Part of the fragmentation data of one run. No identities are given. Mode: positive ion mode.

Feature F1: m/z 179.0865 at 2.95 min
mass/charge: 164.1412,163.1322,162.0631,161.0602,148.0480,147.0436,146.0352,137.0597,136.0515,135.0435,134.0687,133.0647,119.0478,118.0394,115.0556,110.0312,109.0130,107.0700,107.0482,105.0712,91.0525,89.0389
Intensity: 4.0,24.3,8.0,40.9,9.2,100.0,7.6,3.7,6.8,4.3,3.2,7.1,20.0,7.7,5.3,4.2,3.2,22.8,8.6,8.8,3.8,4.4

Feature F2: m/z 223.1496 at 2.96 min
mass/charge: 221.1479,221.1187,221.0632,215.1203,214.1178,214.0954,207.1361,207.0649,206.1159,205.1523,205.0993,201.1172,198.0920,191.1444,191.0537,189.1239,181.0799,179.1427,179.0523,171.0334,170.1342,163.1301,155.1283,154.0924,151.0669,147.1124,147.0762,135.0941,121.0264,107.0869,99.0391,98.9778,97.0684,96.0603,94.0637,93.0695
Intensity: 24.7,45.4,35.1,36.3,54.5,28.6,50.7,28.6,31.2,27.3,35.1,33.8,32.5,27.3,28.6,31.2,24.7,35.1,27.3,33.8,29.9,100.0,24.7,61.0,31.2,29.9,26.0,31.2,24.7,26.0,28.6,27.3,33.8,24.7,26.0,32.5

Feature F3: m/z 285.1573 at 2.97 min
mass/charge: 283.1561,283.1190,270.0757,269.1561,267.1594,259.0074,253.1439,249.1530,249.1048,238.1448,233.0395,228.0495,223.0928,218.0114,215.0827,215.0507,214.1187,212.0668,211.0980,209.1109,205.1167,199.0782,193.1507,179.1134,169.0857,165.0925,153.1265,149.0624,145.1237,141.0987,140.0046,125.0563,121.0985,121.0285,114.0899,95.0865
Intensity: 100.0,46.9,69.4,46.9,44.9,44.9,85.7,46.9,49.0,63.3,51.0,44.9,44.9,53.1,55.1,49.0,55.1,44.9,49.0,51.0,46.9,51.0,46.9,46.9,51.0,63.3,51.0,44.9,42.9,49.0,49.0,42.9,44.9,44.9,87.8,49.0

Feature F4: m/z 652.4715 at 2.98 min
mass/charge: 638.3879,637.3951,636.3890,635.3849,529.3228,441.2689,415.2549,397.2435,353.2161,338.1057,337.1050,309.1920,265.1638,221.1384,177.1121,175.0965,133.0858,131.0723
Intensity: 3.1,7.6,29.7,100.0,3.1,4.6,3.2,3.9,5.3,4.3,15.6,8.2,5.3,13.9,23.9,4.7,23.2,4.0

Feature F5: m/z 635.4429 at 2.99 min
mass/charge: 607.2658,592.3760,591.3601,584.9328,578.8228,573.5875,548.3331,547.3315,485.2949,441.2682,415.2547,397.2402,394.1764,360.7138,356.2269,353.2163,309.1906,293.1442,291.1160,283.1770,265.1661,221.1372,219.1252,216.1367,201.1229,177.1117,175.0984,167.0417,149.0625,147.1158,134.0887,133.0858,132.0770,131.0722,117.0891,110.0722
Intensity: 12.2,17.2,17.6,12.2,12.2,12.2,14.0,28.0,15.8,11.8,31.7,21.3,12.2,11.8,15.8,18.1,28.5,19.5,15.4,14.0,40.3,67.0,26.7,11.8,13.6,67.8,39.8,11.8,11.3,12.2,17.2,100.0,12.2,19.9,16.7,11.3

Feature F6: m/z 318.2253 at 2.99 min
mass/charge: 309.1078,301.0685,296.6862,296.1905,287.1683,269.8015,265.1687,261.0947,243.1479,222.1413,221.1390,204.2336,199.1269,183.1019,178.1150,177.1119,170.0564,168.1329,167.0330,165.0562,165.0166,155.0985,151.0645,150.0638,149.0564,147.0439,135.0841,133.0859,107.0505,102.0672,79.0508
Intensity: 10.9,13.3,10.5,12.1,10.9,14.1,18.5,10.9,37.9,10.9,41.5,10.1,18.5,14.5,10.1,100.0,10.1,12.9,55.2,17.3,16.5,35.1,18.5,25.4,20.6,15.7,12.1,92.7,11.3,10.5,10.1

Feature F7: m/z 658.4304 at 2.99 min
mass/charge: 654.9972,654.4144,639.4072,638.3947,637.3769,624.0977,600.5770,541.2213,519.4921,493.5372,490.1377,476.2882,447.2736,430.6910,396.2304,370.7208,353.1912,333.6645,331.8656,321.1319,320.1277,315.1704,301.1100,277.0603,268.0507,264.1071,261.2007,205.1182,189.0392,181.1227,181.0585,163.0774,157.1032,136.0766,113.0605,105.0313
Intensity: 76.5,82.3,100.0,82.3,70.6,79.5,70.6,70.6,82.3,76.5,76.5,70.6,73.6,76.5,73.6,79.5,70.6,85.3,82.3,76.5,67.7,67.7,73.6,70.6,79.5,76.5,82.3,85.3,73.6,70.6,73.6,82.3,91.2,79.5,67.7,73.6

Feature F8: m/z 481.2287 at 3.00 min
mass/charge: 479.2356,445.1659,434.1756,433.1639,422.1755,421.1635,327.1211,324.1061,315.1230,309.1127,299.1182,298.1158,297.1135,286.1184,285.1099,277.0866,271.0919,268.0715,265.0891,252.0813,234.0695,226.0871,223.0753,222.0648,221.0613,210.0651,209.0632,206.0712,194.0721,178.0798,165.0694,161.0590,151.0378,138.0605,137.0599,122.0371
Intensity: 5.4,7.4,5.7,16.7,9.3,24.3,8.5,6.1,9.6,8.0,5.4,9.6,56.7,11.2,26.9,10.9,5.7,5.5,11.5,5.7,6.6,6.5,6.3,12.9,5.2,8.8,5.7,5.2,10.6,5.2,9.0,8.2,6.0,10.1,100.0,16.7

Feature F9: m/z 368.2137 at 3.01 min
mass/charge: 366.2025,366.1407,365.1399,359.1558,349.1252,340.1747,311.1313,285.0931,279.1556,260.0547,252.1326,249.1110,239.1707,237.1406,236.1395,218.1293,201.1031,195.0592,191.1553,191.0683,186.1174,174.0647,162.0656,160.9995,153.0600,149.0591,148.0509,144.0800,136.0498,133.1026,133.0384,122.0661,121.0394,120.0876,120.0557,98.0660
Intensity: 11.2,55.6,27.0,9.3,9.3,9.3,11.6,9.3,10.0,10.4,8.5,8.5,9.3,28.2,100.0,30.5,9.6,9.3,11.2,8.5,10.0,8.9,8.5,10.0,8.5,22.4,24.3,10.0,20.1,12.4,9.3,9.6,9.3,10.4,14.3,10.4

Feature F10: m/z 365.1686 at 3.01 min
mass/charge: 363.1703,357.0940,351.1304,349.1833,321.1065,317.6600,280.1830,278.1003,273.1098,265.1369,249.1957,247.1411,236.1377,235.0591,233.0789,219.0871,218.1344,209.0721,207.0646,201.0467,192.1490,189.1649,189.0938,179.1081,174.0647,173.1164,170.1004,167.0713,148.0492,141.1100,137.0654,136.0528,133.1003,121.0569,120.0593,105.0339
Intensity: 33.7,25.5,25.5,31.6,26.5,23.5,23.5,23.5,23.5,25.5,21.4,21.4,100.0,36.7,31.6,36.7,39.8,27.6,26.5,24.5,21.4,26.5,21.4,21.4,24.5,23.5,24.5,45.9,40.8,33.7,25.5,33.7,21.4,22.4,24.5,23.5

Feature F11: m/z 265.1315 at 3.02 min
mass/charge: 263.1231,249.1503,249.1140,247.0944,235.0942,223.0971,219.0936,218.0896,217.0860,209.1169,206.0874,205.0865,204.0748,203.0693,191.0664,190.0617,187.0749,175.0681,174.0635,173.0599,167.1096,157.0304,156.0581,155.0588,147.0432,146.0664,145.0642,129.0428,128.0605,119.0497,117.0692,116.0607,115.0543,102.0467
Intensity: 4.5,5.6,4.1,6.0,12.9,5.6,3.9,4.5,41.7,18.9,21.7,100.0,5.7,19.5,5.4,43.0,3.8,4.1,13.4,75.0,3.2,5.0,3.2,6.7,7.0,3.5,27.2,4.2,6.6,3.0,6.5,5.3,15.4,6.8

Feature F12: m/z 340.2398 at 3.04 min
mass/charge: 338.1954,338.1074,318.6923,318.1912,309.1875,305.1390,296.6792,296.1834,287.1691,285.1468,271.1092,266.1682,265.1631,243.1514,222.1441,221.1379,211.0921,208.1310,199.1248,190.1149,178.1154,177.1120,175.0975,168.1067,164.1022,163.0743,155.0983,146.0972,134.0873,133.0857,131.0688,124.0801,105.0339,102.0677
Intensity: 7.7,28.3,5.7,7.5,7.3,6.1,5.7,5.7,7.7,7.3,5.5,5.9,34.1,32.7,5.7,54.9,8.9,8.9,57.3,10.6,9.8,100.0,6.3,5.7,8.1,75.6,38.6,9.4,9.4,75.8,9.3,13.0,17.5,12.2

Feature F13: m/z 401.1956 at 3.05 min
mass/charge: 399.1855,383.1582,371.1557,351.1188,347.1776,343.1155,330.1078,287.1007,272.1524,269.0905,263.0772,247.0709,239.0891,231.0859,213.1016,212.0992,211.0937,209.0474,208.0516,207.0796,205.1038,195.0980,185.1135,184.1480,163.0722
Intensity: 13.0,14.3,3.2,4.1,4.8,4.8,4.2,4.2,5.6,4.8,3.1,3.7,6.6,4.2,7.2,14.0,100.0,3.2,5.3,3.1,4.2,3.1,12.7,3.5,3.4

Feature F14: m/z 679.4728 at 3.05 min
mass/charge: 636.2952,617.3458,606.0509,592.3560,529.3141,503.3178,492.1466,441.2711,397.2389,366.1388,365.1361,359.1407,353.2102,338.1935,338.1041,337.1588,337.1021,327.1990,325.1009,309.1878,306.7108,276.0715,265.1614,246.1014,245.0701,223.1511,221.1362,207.0661,181.0448,178.1382,177.1123,175.0970,151.0733,133.0851,105.0699,89.0607
Intensity: 18.4,17.8,18.4,16.7,24.7,16.1,16.1,18.4,24.7,34.5,100.0,20.7,44.8,21.8,23.6,16.7,62.6,25.3,17.8,54.0,15.5,15.5,30.5,16.7,17.8,21.3,41.4,15.5,22.4,15.5,85.0,18.4,15.5,76.4,15.5,25.9

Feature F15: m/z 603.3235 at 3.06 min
mass/charge: 433.1754,417.1698,416.1677,415.1643,365.1352,281.0896,263.0802,246.0732,245.0703,228.0638,227.0595,209.0829,209.0489,191.0370
Intensity: 6.8,6.0,16.9,100.0,4.1,3.1,13.9,4.9,41.7,3.5,31.8,3.0,15.1,3.1

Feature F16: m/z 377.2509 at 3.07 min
mass/charge: 375.1916,362.1198,337.0979,331.1151,300.1516,281.0957,274.1327,259.0874,257.0943,238.9955,230.1672,229.1167,227.0569,219.0607,213.1761,213.1337,212.1742,211.1702,207.1477,195.1592,194.1578,190.1169,189.1116,179.0728,172.1051,171.1017,144.0610,138.1243,135.1125,135.0768,125.0961,111.0443,110.0701,107.0871,105.0700,91.0513
Intensity: 13.9,6.3,6.8,7.9,7.3,8.9,7.3,6.3,9.2,6.3,7.6,6.3,15.2,6.3,10.0,6.3,12.1,22.6,7.1,6.3,13.9,10.5,73.2,19.2,18.9,100.0,7.1,7.1,11.3,10.0,14.7,6.8,6.3,6.0,6.3,6.3

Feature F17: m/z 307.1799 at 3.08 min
mass/charge: 305.1357,292.2000,290.1543,290.1170,288.1697,287.1615,273.0639,269.0727,267.1562,261.0753,244.1125,241.0747,237.1142,237.0233,231.1163,225.1286,225.1018,223.0631,215.0945,212.1190,211.1454,198.8006,193.0513,192.8110,183.0974,169.1217,149.0989,147.0690,142.0493,138.9996,136.0989,127.0824,125.9954,118.0700,117.0568,105.0679
Intensity: 100.0,55.0,55.0,55.0,62.5,67.5,55.0,60.0,67.5,65.0,55.0,62.5,55.0,57.5,55.0,52.5,67.5,60.0,52.5,55.0,57.5,65.0,70.0,52.5,52.5,52.5,57.5,57.5,60.0,52.5,57.5,62.5,57.5,52.5,65.0,55.0

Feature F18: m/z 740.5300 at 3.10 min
mass/charge: 738.8516,725.4401,724.4417,723.4371,691.5961,682.4193,659.8654,658.3239,600.6938,597.5793,486.3101,485.2884,473.1475,467.1725,455.2519,431.1573,397.1173,395.2534,382.2161,374.0548,363.7220,353.1928,312.1598,291.0897,238.1541,227.0958,221.1379,207.0676,207.0418,201.1270,178.1180,177.1119,167.0647,134.0876,133.0856,131.0701
Intensity: 5.1,8.3,37.6,100.0,4.3,4.9,4.4,4.8,4.9,4.3,4.3,7.7,4.4,4.4,4.3,7.5,5.6,4.3,4.1,4.3,4.4,6.6,4.8,5.6,4.4,4.9,10.4,4.4,4.1,4.6,5.3,18.6,6.5,6.0,12.3,4.1

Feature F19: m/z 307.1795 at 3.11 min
mass/charge: 305.1401,296.1591,290.1441,289.1347,289.0580,279.1657,276.0617,270.1477,264.0424,252.1800,247.0881,242.0605,235.1720,209.1311,200.0810,197.9885,192.1113,181.1040,175.1497,172.0925,159.1106,159.0805,157.0907,155.0911,153.0207,139.0746,138.0542,131.0758,123.0793,123.0117,120.0093,119.0854,119.0507,117.0740,117.0590,96.0545
Intensity: 100.0,42.6,42.6,46.3,40.8,44.4,44.4,46.3,37.1,46.3,38.9,48.2,40.8,48.2,50.0,44.4,48.2,40.8,38.9,40.8,38.9,44.4,48.2,40.8,37.1,40.8,38.9,40.8,70.4,46.3,37.1,51.9,37.1,40.8,64.8,37.1

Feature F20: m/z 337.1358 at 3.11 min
mass/charge: 335.1855,335.1429,327.0335,317.0509,307.0941,303.0813,301.1597,295.1916,294.1097,293.0945,286.1550,284.1909,268.1027,264.1620,253.0965,237.1120,224.2048,223.1344,219.0960,209.1009,208.9975,207.1362,206.1730,205.1267,205.0612,201.0383,186.8777,177.0599,170.0616,156.0707,140.0070,124.0813,121.1073,117.0654
Intensity: 100.0,93.3,46.7,48.9,44.5,33.3,42.2,53.3,46.7,44.5,46.7,44.5,46.7,48.9,60.0,46.7,48.9,53.3,62.2,46.7,46.7,48.9,55.6,53.3,42.2,55.6,44.5,42.2,42.2,44.5,53.3,57.8,57.8,62.2

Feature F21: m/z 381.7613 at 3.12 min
mass/charge: 380.2464,380.1761,379.7519,379.7054,379.1870,379.0873,377.3922,374.2106,373.7137,373.2127,371.2269,371.0500,370.7359,363.7168,362.7248,362.2216,320.1298,310.0872,303.1224,298.1674,277.1728,276.1509,265.1387,251.0838,237.0539,233.1223,225.1495,216.0928,210.1187,199.1219,188.1023,148.0616,137.0608,133.0861,122.0719,92.9218
Intensity: 11.1,11.4,11.4,7.8,10.8,8.1,9.0,21.7,42.2,100.0,11.7,9.3,44.3,8.4,12.0,26.8,7.8,7.5,11.4,13.3,9.0,13.9,7.5,9.6,8.1,7.5,7.8,7.8,14.8,11.1,8.1,8.1,13.3,22.6,7.8,8.4

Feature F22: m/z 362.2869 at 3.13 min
mass/charge: 344.2470,328.2379,327.2337,326.2324,324.2190,309.2269,308.2225,291.1938,280.2244,269.2066,262.2138,252.2033,251.2001,234.1898,233.1906,230.1360,216.1837,215.1775,215.1469,214.1400,177.1102,167.1496,167.0676,164.0782,163.0753,155.1090,133.0875,129.1007,124.0810,111.0788,109.1031,107.0846,106.0371,105.0676,105.0331,99.0827
Intensity: 3.9,3.3,20.1,100.0,5.1,7.6,57.7,3.9,13.4,9.1,3.8,7.6,58.6,4.5,19.2,5.0,3.9,13.4,3.6,3.3,3.4,4.6,6.6,14.5,85.3,3.3,5.4,3.8,4.8,4.3,10.8,4.1,3.5,4.2,17.0,3.8

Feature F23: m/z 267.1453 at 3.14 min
mass/charge: 265.1389,250.1524,249.1488,248.1925,233.1458,232.1450,231.1355,229.0745,213.1249,210.1160,209.1173,207.1372,204.1511,203.1042,194.0941,192.1104,191.1073,189.1272,173.0940,168.1097,163.1180,153.0970,150.1056,149.1013,148.0810,147.0883,141.0924,131.0895,125.0986,123.0823,119.0841,113.0626,111.9807,107.0849,105.0692,91.0550
Intensity: 47.5,27.9,83.3,15.1,13.4,12.9,15.1,14.0,12.3,14.0,100.0,29.1,12.9,18.4,12.3,12.3,17.9,12.9,15.1,15.1,17.3,14.5,13.4,14.0,15.1,21.2,21.2,12.9,14.5,12.9,14.5,13.4,14.0,18.4,15.6,12.9

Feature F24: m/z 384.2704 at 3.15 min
mass/charge: 382.2248,381.1946,369.1873,362.7292,362.2293,353.8517,351.1624,349.2133,341.2097,329.2197,287.1817,283.1729,273.1592,267.1595,265.1627,258.1411,243.1521,243.1102,221.1401,219.1214,204.1370,200.1232,199.1258,190.1233,177.1114,165.0919,155.0966,151.0742,146.0927,143.0891,135.1018,134.0874,133.0863,110.0701,102.0654,101.0616
Intensity: 40.5,10.7,11.8,10.7,11.1,9.9,9.5,13.4,9.9,14.9,10.3,15.6,14.5,14.5,45.0,9.5,83.2,11.1,92.4,9.9,9.9,9.5,37.0,11.8,95.4,9.9,38.5,10.7,15.6,10.7,9.9,16.0,100.0,10.7,10.7,11.8

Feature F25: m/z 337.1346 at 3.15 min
mass/charge: 335.1836,335.1457,321.1596,320.1739,307.0836,306.0811,303.1438,302.0630,301.1615,283.1544,283.0726,266.1076,248.1197,248.0829,227.1269,227.1059,221.1077,209.1151,200.1288,192.0983,191.1472,191.1060,189.0584,183.0840,181.0532,167.1059,163.1155,160.1053,147.0811,142.0564,139.0652,130.0468,124.0481,119.0832,111.0440,109.0650
Intensity: 100.0,31.2,18.4,17.6,17.6,20.0,20.0,24.8,28.8,33.6,18.4,17.6,17.6,18.4,34.4,18.4,20.8,16.8,16.8,20.0,20.0,18.4,29.6,18.4,18.4,17.6,22.4,16.8,19.2,16.8,17.6,16.8,21.6,18.4,19.2,17.6

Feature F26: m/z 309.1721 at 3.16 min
mass/charge: 307.1493,292.1339,291.2017,291.1347,291.0961,276.1576,275.2032,273.1825,269.0541,264.1232,252.0128,245.0640,235.0753,231.1405,227.1168,213.1656,211.0287,209.1131,200.0529,195.1398,194.0803,192.0609,189.1623,184.0888,183.1055,164.1098,147.1126,145.1010,141.1172,139.0770,134.9601,127.0757,117.0568,115.9752,109.1023,93.0431
Intensity: 19.5,20.6,4.3,100.0,5.2,9.4,4.1,4.4,4.6,4.1,4.3,3.9,5.3,7.5,4.1,4.1,5.3,3.9,3.9,4.1,3.9,3.9,3.9,4.3,4.8,5.0,4.3,4.1,4.1,4.1,4.1,3.7,4.4,3.9,3.7,3.9

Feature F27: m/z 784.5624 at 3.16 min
mass/charge: 782.4074,768.4678,767.4657,742.0835,690.1801,661.8946,639.8764,634.8721,628.7452,628.7104,565.3274,546.6743,530.7955,518.9122,502.7893,478.9299,441.2736,419.1055,410.2392,408.9315,390.0885,365.1321,307.1444,268.1711,244.1405,217.1317,199.0867,189.0502,181.0496,159.0847,151.1147,133.0876,129.0691,121.0999,100.0468,91.0570
Intensity: 13.7,49.0,100.0,14.7,15.3,14.7,15.8,13.7,13.2,13.2,19.5,13.2,18.4,14.2,14.2,13.2,16.8,13.7,14.7,13.7,13.2,15.3,21.1,13.2,12.6,12.6,15.8,13.7,13.7,13.2,14.2,49.5,13.2,24.2,12.6,13.7

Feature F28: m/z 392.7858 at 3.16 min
mass/charge: 391.2070,385.2373,384.7381,384.2363,375.1978,373.2139,370.7438,362.7220,353.2149,351.2101,317.7104,287.6819,276.1568,265.1668,261.1559,254.1421,243.1504,233.1569,232.1308,221.1375,210.1169,207.1006,199.1270,195.1219,177.1125,133.0861,124.0774,120.0812
Intensity: 7.0,9.9,40.6,100.0,5.6,5.5,6.1,8.6,8.6,5.4,6.6,5.9,10.3,15.4,8.0,11.3,23.9,6.2,14.8,21.5,18.3,5.8,11.1,5.5,25.3,36.9,9.2,5.9

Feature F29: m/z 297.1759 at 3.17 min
mass/charge: 295.2305,280.1398,279.1341,257.2494,253.1217,252.1169,239.0951,231.0649,225.0757,223.0720,220.0829,219.1378,214.1071,203.0929,198.1363,195.0243,193.1203,191.1100,178.0985,177.0913,173.1295,167.0545,165.1711,163.1078,160.1229,152.0704,149.0958,149.0527,133.0656,123.0786,107.0503,106.0750,105.0706,105.0383,103.0529,91.0531
Intensity: 8.4,8.8,10.4,20.1,7.8,8.1,8.8,8.4,10.1,8.4,12.7,7.8,8.8,7.8,8.4,7.5,7.5,14.3,7.5,12.0,7.5,9.4,8.8,7.5,9.1,7.5,7.8,8.8,100.0,12.7,76.3,9.4,33.1,10.4,19.8,7.8

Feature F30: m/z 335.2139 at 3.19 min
mass/charge: 333.1759,333.1626,322.9618,316.6686,315.1738,315.0763,284.1673,265.0804,265.0157,264.9768,258.0803,251.1313,231.0950,231.0467,230.0625,212.0639,205.0441,201.0467,196.1408,189.1157,187.1495,183.0301,182.0657,177.0943,173.1295,151.0636,150.0602,149.0577,144.0920,143.0938,140.0799,137.0585,133.0820,109.1044,106.0382,105.0322
Intensity: 31.0,28.6,25.0,26.2,28.6,79.7,28.6,26.2,26.2,100.0,32.1,44.0,25.0,27.4,25.0,29.8,26.2,26.2,28.6,23.8,23.8,33.3,23.8,25.0,26.2,31.0,77.4,79.7,27.4,31.0,26.2,23.8,28.6,28.6,29.8,39.3

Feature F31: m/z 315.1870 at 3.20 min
mass/charge: 301.0685,296.1345,295.1362,282.2034,281.1775,275.1672,270.1542,259.2053,253.1881,241.1889,240.1597,238.1571,238.0968,237.0891,223.1676,209.1124,191.1076,191.0894,189.1607,183.0677,165.0715,161.1257,152.0689,151.0775,150.0632,149.0592,145.0602,133.0641,116.0544,109.0296,107.0484,106.0333,105.0676,105.0323,103.0585,99.0866
Intensity: 6.6,14.9,14.1,12.4,9.9,6.4,7.2,6.4,8.0,9.1,6.9,6.9,11.3,23.2,9.9,11.6,10.5,7.5,6.1,6.9,6.6,6.1,7.2,9.7,13.5,100.0,6.4,28.2,6.6,6.4,15.2,8.8,6.4,35.1,6.4,6.1

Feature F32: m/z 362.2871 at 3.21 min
mass/charge: 344.2451,328.2402,327.2338,327.1582,326.2322,309.2211,308.2217,295.1328,280.2269,269.2105,252.2039,251.2004,233.1908,216.1810,215.1791,195.1390,186.1132,164.0803,163.0746,161.0564,137.0587,135.1164,109.1028,105.0328,93.0706
Intensity: 4.7,5.2,14.8,3.3,100.0,7.2,35.4,3.8,6.9,7.8,7.7,59.2,17.2,4.6,8.2,3.2,3.1,5.9,55.9,3.6,7.7,4.3,5.9,9.5,3.1

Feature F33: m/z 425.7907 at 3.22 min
mass/charge: 424.2271,424.1863,423.7713,423.2668,423.2016,418.2401,417.7395,417.2404,415.7654,415.2658,414.7653,409.2300,407.2496,406.7530,406.2490,378.7063,365.1411,298.1707,291.1405,276.1560,254.1397,240.1124,233.0715,221.1399,218.1035,212.1000,210.1152,188.1078,178.1134,177.1123,164.1047,133.0857,124.0825
Intensity: 6.3,6.9,10.4,15.8,6.7,12.1,37.7,100.0,9.7,21.6,41.1,7.4,13.9,8.7,14.9,6.5,11.9,15.6,6.3,10.2,17.7,10.8,10.2,6.3,7.8,8.7,16.5,15.4,8.2,21.0,6.5,21.2,7.4

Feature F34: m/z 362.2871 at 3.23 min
mass/charge: 344.2412,328.2449,327.2328,326.2320,309.2223,308.2220,307.1985,280.2249,270.1737,269.2135,268.1913,252.2035,251.2003,234.1925,233.1889,230.0746,221.2051,216.1816,215.1783,214.1434,205.1946,196.1408,195.1377,169.1239,164.0787,163.0754,159.1141,149.1317,142.1013,135.1160,133.1003,117.0675,109.0997,107.0826,105.0699,105.0340
Intensity: 4.5,4.4,14.9,100.0,14.4,32.6,4.5,18.0,4.5,8.2,6.8,10.0,82.8,4.3,20.0,7.9,3.8,4.6,18.3,3.8,3.9,4.9,7.5,3.9,6.6,40.6,3.9,4.3,3.8,4.0,4.8,5.5,9.4,4.9,4.4,17.7

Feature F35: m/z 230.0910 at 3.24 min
mass/charge: 215.0223,212.0995,211.0971,207.0529,197.0099,179.0009,160.9910,150.0635,149.0599,106.0370,105.0336
Intensity: 3.6,14.0,51.9,3.6,4.6,6.1,5.5,15.0,100.0,6.0,51.9

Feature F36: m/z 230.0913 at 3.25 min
mass/charge: 215.0221,212.0997,211.0971,208.0844,207.0560,197.0067,182.1570,174.1302,169.0493,150.0620,149.0588,145.0171,106.0360,105.0330
Intensity: 6.2,12.5,60.9,3.2,3.0,4.4,3.1,3.2,3.0,19.0,100.0,4.1,4.4,31.0

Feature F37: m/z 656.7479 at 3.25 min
mass/charge: 653.3213,652.8405,636.0446,629.3255,579.9902,553.6878,551.2671,499.4733,497.6089,490.7451,485.2200,481.7298,474.9178,465.2534,458.5620,451.2388,425.7332,413.2365,385.2343,352.1584,347.1517,343.1044,341.2096,318.1705,306.1679,215.1177,189.0884,186.1242,182.0538,181.0490,175.0730,167.0647,151.0410,129.1030,110.0693,106.0730
Intensity: 58.2,56.7,50.8,46.3,47.7,53.7,52.2,44.8,43.3,83.6,43.3,58.2,43.3,47.7,46.3,56.7,44.8,73.1,73.1,47.7,62.7,100.0,43.3,43.3,46.3,44.8,44.8,100.0,53.7,52.2,74.6,61.2,50.8,86.5,56.7,43.3

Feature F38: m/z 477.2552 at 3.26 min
mass/charge: 451.1754,447.2300,441.2807,423.1915,345.1498,327.1341,316.1588,315.1607,298.1522,297.1479,295.0446,280.1409,279.1373,267.1543,261.1220,252.1120,251.1063,250.0995,249.0913,238.0968,237.0919,234.0815,233.0946,231.0808,225.0918,223.0760,221.0923,219.0805,218.1093,213.0887,212.0793,211.0758,207.0842,181.0986,169.0467,151.0376
Intensity: 5.5,7.8,5.5,5.3,5.5,6.5,5.9,8.7,31.5,100.0,5.3,16.0,71.9,8.8,8.2,5.5,9.4,6.1,6.5,9.1,10.0,5.5,6.4,7.9,5.6,14.9,8.8,8.4,5.6,6.1,5.9,18.1,7.0,6.2,5.6,8.7

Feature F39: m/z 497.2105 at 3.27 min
mass/charge: 314.0958,313.0912,297.1476,295.0807,275.0906,253.0717,186.0831,185.0808,170.0537,169.0489,154.0608,153.0541,152.0437,151.0395,139.0359,125.0590,110.0326,108.0218
Intensity: 8.0,32.5,4.8,13.0,8.0,4.7,3.4,24.8,3.1,19.6,3.9,10.2,7.5,100.0,4.2,7.8,3.4,4.5

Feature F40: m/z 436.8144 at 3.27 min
mass/charge: 435.2206,435.1823,429.4293,429.2584,428.7664,428.2594,424.2824,406.2459,364.2113,362.2220,317.6996,298.1664,254.1464,233.0766,232.1258,221.1378,210.1158,199.1232,188.1036,186.1234,178.1144,177.1118,166.0863,154.0505,133.0859,102.0654
Intensity: 12.0,10.4,9.1,14.3,27.6,100.0,9.7,21.7,9.4,9.1,8.8,15.6,14.9,20.5,16.9,38.6,15.6,14.0,9.4,10.1,13.3,42.5,17.2,8.4,41.9,15.3

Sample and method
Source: Homo sapiens
MS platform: maXis
Sample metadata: material: skin swab
Study: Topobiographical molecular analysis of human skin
